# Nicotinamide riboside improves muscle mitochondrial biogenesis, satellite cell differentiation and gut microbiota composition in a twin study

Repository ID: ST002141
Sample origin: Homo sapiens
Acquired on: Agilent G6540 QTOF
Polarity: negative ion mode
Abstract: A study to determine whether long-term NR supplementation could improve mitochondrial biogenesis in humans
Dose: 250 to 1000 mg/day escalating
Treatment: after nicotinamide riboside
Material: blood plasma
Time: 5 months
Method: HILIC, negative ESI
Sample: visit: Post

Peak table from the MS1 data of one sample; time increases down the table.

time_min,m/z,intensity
10.94,526.997,1.0e3
10.94,640.998,1.0e3
10.94,740.992,8.7e2
10.95,378.996,1.3e3
10.95,468.992,1.0e3
10.95,606.997,9.9e2
10.95,642.997,9.5e2
10.95,782.999,9.4e2
10.95,404.994,8.8e2
10.96,684.998,1.2e3
10.96,626.998,1.0e3
10.96,334.993,9.2e2
10.96,542.995,8.9e2
10.97,410.993,1.1e3
10.97,246.998,1.0e3
10.97,834.998,1.0e3
10.97,688.989,8.5e2
10.98,338.996,1.2e3
10.98,657.004,1.1e3
10.98,256.988,1.1e3
10.98,669.003,1.1e3
10.98,746.996,9.4e2
10.98,547.004,9.3e2
10.98,845.012,8.6e2
10.99,587.001,1.2e3
10.99,262.994,1.2e3
10.99,689.000,1.0e3
10.99,388.993,1.0e3
10.99,446.998,1.0e3
11.00,485.001,1.3e3
11.00,354.994,1.2e3
11.00,522.994,1.2e3
11.00,259.000,1.2e3
11.00,340.997,1.1e3
11.00,518.993,1.1e3
11.00,644.992,1.1e3
11.00,512.992,1.1e3
11.00,683.010,1.0e3
11.00,574.998,9.9e2
11.01,544.984,1.3e3
11.01,515.001,1.2e3
11.01,373.002,1.1e3
11.01,428.992,9.4e2
11.01,827.007,9.4e2
11.01,831.009,9.1e2
11.02,566.999,1.2e3
11.02,468.999,1.1e3
11.02,306.996,1.0e3
11.02,602.998,1.0e3
11.02,788.998,9.1e2
11.02,851.013,8.7e2
11.02,855.007,8.6e2
11.02,1011.006,8.2e2
11.03,653.002,1.2e3
11.03,336.992,1.1e3
11.03,352.996,9.9e2
11.03,686.996,9.8e2
11.03,462.995,9.5e2
11.03,710.998,9.4e2
11.03,602.988,9.3e2
11.03,857.009,9.2e2
11.03,885.005,9.0e2
11.03,519.000,8.5e2
11.03,909.008,8.4e2
11.03,917.007,8.4e2
11.04,576.999,1.2e3
11.04,612.995,1.1e3
11.04,437.000,1.1e3
11.04,733.003,1.1e3
11.04,713.001,9.8e2
11.04,521.002,9.4e2
11.04,274.991,9.3e2
11.04,330.990,9.0e2
11.05,460.997,1.3e3
11.05,476.993,1.1e3
11.05,703.003,1.1e3
11.05,671.000,1.1e3
11.05,719.006,9.7e2
11.05,695.000,9.3e2
11.05,741.002,8.9e2
11.05,905.000,8.3e2
11.06,368.986,1.2e3
11.06,629.000,1.2e3
11.06,292.989,1.1e3
11.06,370.995,1.1e3
11.06,723.006,9.1e2
11.06,529.004,8.5e2
11.07,687.004,1.2e3
11.07,415.000,1.2e3
11.07,448.991,1.2e3
11.07,342.992,1.1e3
11.07,360.996,1.0e3
11.07,779.005,1.0e3
11.07,799.006,9.7e2
11.07,770.999,9.6e2
11.07,282.999,8.4e2
11.08,755.006,1.1e3
11.08,866.998,1.0e3
11.08,622.999,1.0e3
11.08,775.005,9.9e2
11.08,969.005,9.0e2
11.08,823.004,8.7e2
11.09,488.996,1.3e3
11.09,580.997,1.3e3
11.09,334.988,1.2e3
11.09,597.000,1.1e3
11.09,627.003,1.1e3
11.09,681.006,1.0e3
11.09,690.998,1.0e3
11.09,478.998,1.0e3
11.10,496.998,1.3e3
11.10,382.998,1.3e3
11.10,454.997,1.3e3
11.10,564.998,1.3e3
11.10,426.989,1.2e3
11.10,572.995,1.2e3
11.10,549.002,1.2e3
11.10,290.989,1.1e3
11.10,360.990,1.0e3
11.10,635.000,9.8e2
11.10,304.998,9.7e2
11.10,877.006,9.1e2
11.10,859.006,8.9e2
11.10,925.009,8.6e2
11.11,460.993,1.2e3
11.11,316.993,1.2e3
11.11,558.999,1.1e3
11.11,751.000,1.0e3
11.11,1035.006,1.0e3
11.11,883.003,8.3e2
11.11,929.007,8.3e2
11.12,803.005,1.2e3
11.12,641.004,1.1e3
11.12,718.998,1.1e3
11.12,420.992,1.1e3
11.12,570.998,1.1e3
11.12,330.993,1.1e3
11.12,240.992,8.6e2
11.13,540.994,1.3e3
11.13,410.995,1.2e3
11.13,599.000,1.1e3
11.13,725.002,1.1e3
11.13,364.999,1.0e3
11.13,749.002,9.5e2
11.13,254.988,8.7e2
11.13,777.010,8.6e2
11.14,588.990,1.1e3
11.14,570.991,1.1e3
11.14,442.995,1.1e3
11.14,753.000,1.1e3
11.14,412.994,1.1e3
11.14,398.994,1.0e3
11.15,496.999,1.2e3
11.15,679.001,1.2e3
11.15,816.998,1.1e3
11.15,242.989,1.0e3
11.15,823.003,1.0e3
11.15,825.009,9.0e2
11.15,873.001,8.9e2
11.15,738.999,8.4e2
11.16,594.990,1.3e3
11.16,613.002,1.2e3
11.16,596.997,1.2e3
11.16,514.996,1.2e3
11.16,620.995,1.2e3
11.16,298.995,1.0e3
11.16,753.009,9.9e2
11.16,788.999,9.7e2
11.16,809.016,9.3e2
11.16,895.006,8.9e2
11.16,979.008,8.4e2
11.17,591.000,1.2e3
11.17,508.995,1.2e3
11.17,505.005,1.2e3
11.17,362.991,1.0e3
11.17,733.000,9.6e2
11.17,827.023,9.2e2
11.17,749.008,8.4e2
11.17,773.008,8.4e2
11.18,622.994,1.1e3
11.18,971.008,8.5e2
11.18,993.011,8.5e2
11.18,1025.013,8.5e2
11.19,446.996,1.2e3
11.19,334.992,1.2e3
11.19,354.988,1.1e3
11.19,715.005,1.1e3
11.19,619.001,1.1e3
11.19,655.003,1.1e3
11.19,729.002,9.7e2
11.19,246.997,9.1e2
11.19,941.008,8.9e2
11.20,448.996,1.2e3
11.20,649.000,1.1e3
11.20,290.995,1.0e3
11.20,286.991,1.0e3
11.20,903.007,9.5e2
11.20,869.003,9.4e2
11.21,584.999,1.3e3
11.21,478.995,1.3e3
11.21,686.997,1.1e3
11.21,833.008,9.2e2
11.21,246.984,8.4e2
11.22,306.999,1.2e3
11.22,518.998,1.2e3
11.22,556.998,1.2e3
11.22,560.990,1.1e3
11.22,781.001,1.1e3
11.22,777.004,1.0e3
11.22,933.009,8.6e2
11.22,856.995,8.4e2
11.23,606.994,1.1e3
11.23,364.995,9.8e2
11.23,919.006,8.3e2
11.24,623.001,1.3e3
11.24,634.992,1.1e3
11.24,428.994,1.0e3
11.24,913.006,1.0e3
11.24,739.001,9.9e2
11.24,827.003,9.5e2
11.24,791.002,9.4e2
11.24,879.008,9.3e2
11.24,928.999,8.7e2
11.25,698.999,1.2e3
11.25,745.000,1.2e3
11.25,714.996,1.2e3
11.25,767.000,1.1e3
11.25,328.993,9.0e2
11.27,352.993,1.2e3
11.27,691.006,1.1e3
11.27,673.004,1.1e3
11.27,743.004,1.1e3
11.27,492.999,1.0e3
11.27,831.002,1.0e3
11.27,889.006,9.5e2
11.27,787.005,9.3e2
11.27,807.013,9.3e2
11.27,814.999,8.3e2
11.28,424.992,1.3e3
11.28,757.004,1.2e3
11.28,817.015,8.8e2
11.28,896.996,8.3e2
11.29,338.994,1.2e3
11.29,670.996,1.2e3
11.29,378.996,1.2e3
11.29,943.004,8.8e2
11.29,819.011,8.8e2
11.30,602.997,1.3e3
11.30,895.007,1.2e3
11.30,412.998,1.1e3
11.30,809.008,1.1e3
11.30,773.002,1.1e3
11.30,845.004,8.9e2
11.31,550.996,1.2e3
11.31,829.005,1.1e3
11.31,863.005,9.5e2
11.31,721.008,9.1e2
11.31,692.995,8.5e2
11.32,336.993,1.1e3
11.32,669.002,1.1e3
11.32,466.992,1.1e3
11.32,642.996,1.0e3
11.32,881.012,9.7e2
11.32,753.001,9.5e2
11.32,240.991,8.5e2
11.32,921.005,8.2e2
11.33,516.997,1.3e3
11.33,554.996,1.3e3
11.33,320.997,1.3e3
11.33,705.000,1.2e3
11.33,727.003,1.1e3
11.33,783.001,1.1e3
11.33,795.005,1.0e3
11.33,826.998,9.0e2
11.34,404.997,1.3e3
11.34,697.001,1.2e3
11.34,712.999,1.1e3
11.34,707.003,1.1e3
11.34,274.990,9.4e2
11.34,282.998,8.3e2
11.35,506.993,1.2e3
11.35,663.001,1.2e3
11.35,807.003,1.1e3
11.35,819.002,1.1e3
11.35,733.020,9.9e2
11.35,426.997,9.7e2
11.35,977.005,9.6e2
11.35,865.004,8.9e2
11.35,732.988,8.2e2
11.36,761.002,1.3e3
11.36,368.987,1.2e3
11.36,542.996,1.2e3
11.36,302.990,1.2e3
11.36,658.999,1.1e3
11.36,837.004,1.1e3
11.36,915.005,1.0e3
11.36,791.002,1.0e3
11.36,859.003,1.0e3
11.36,961.007,9.0e2
11.36,865.015,8.5e2
11.36,923.011,8.4e2
11.37,657.001,1.3e3
11.37,574.996,1.2e3
11.37,775.005,1.1e3
11.37,492.992,1.1e3
11.37,338.989,1.1e3
11.37,330.986,1.1e3
11.37,211.000,9.6e2
11.37,795.011,9.2e2
11.37,192.990,9.1e2
11.37,871.012,8.9e2
11.37,272.994,8.8e2
11.37,260.996,8.7e2
11.37,690.995,8.2e2
11.38,616.998,1.3e3
11.38,398.994,1.3e3
11.38,314.994,1.3e3
11.38,472.999,1.2e3
11.38,636.999,1.2e3
11.38,460.995,1.2e3
11.38,701.003,1.2e3
11.38,609.001,1.1e3
11.38,893.007,9.8e2
11.38,291.004,9.8e2
11.38,851.005,9.1e2
11.38,867.006,8.6e2
11.38,328.995,8.6e2
11.39,831.004,1.1e3
11.39,877.009,1.0e3
11.39,304.989,9.2e2
11.39,997.013,8.3e2
11.40,572.996,1.3e3
11.40,687.001,1.2e3
11.40,797.003,8.8e2
11.41,707.001,1.3e3
11.41,729.005,1.2e3
11.41,955.005,9.3e2
11.41,756.998,8.6e2
11.41,941.005,8.2e2
11.42,569.001,1.2e3
11.42,733.006,1.1e3
11.42,554.994,1.1e3
11.42,298.994,1.1e3
11.42,817.005,8.5e2
11.43,448.999,1.3e3
11.43,677.001,1.2e3
11.43,584.997,1.2e3
11.43,334.991,1.2e3
11.43,352.994,1.1e3
11.43,612.994,1.1e3
11.43,354.990,9.9e2
11.43,801.007,9.7e2
11.43,789.003,9.1e2
11.43,945.006,9.0e2
11.43,364.992,8.9e2
11.43,224.996,8.5e2
11.43,1033.011,8.4e2
11.43,212.996,8.3e2
11.44,763.003,1.2e3
11.44,502.999,1.2e3
11.44,747.002,1.1e3
11.44,873.001,8.9e2
11.45,685.001,1.3e3
11.45,560.996,1.3e3
11.45,512.994,1.2e3
11.45,588.998,1.1e3
11.45,364.999,1.1e3
11.45,619.008,1.0e3
11.45,861.005,1.0e3
11.45,891.005,9.1e2
11.45,855.001,8.5e2
11.46,723.000,1.2e3
11.46,610.997,1.1e3
11.46,901.008,1.0e3
11.46,837.005,9.5e2
11.46,629.007,9.2e2
11.46,671.008,9.1e2
11.46,1049.011,8.3e2
11.47,621.000,1.2e3
11.47,250.994,1.1e3
11.47,691.006,1.1e3
11.47,983.018,9.4e2
11.47,853.010,9.2e2
11.47,797.007,8.4e2
11.48,792.996,1.0e3
11.48,805.000,9.5e2
11.48,266.991,8.8e2
11.49,524.995,1.2e3
11.49,751.002,1.2e3
11.49,362.997,1.2e3
11.49,607.000,1.1e3
11.49,759.003,1.1e3
11.49,885.008,1.0e3
11.49,528.992,1.0e3
11.49,304.997,1.0e3
11.49,771.001,9.5e2
11.49,883.008,8.6e2
11.50,454.999,1.3e3
11.50,487.000,1.3e3
11.50,731.002,1.3e3
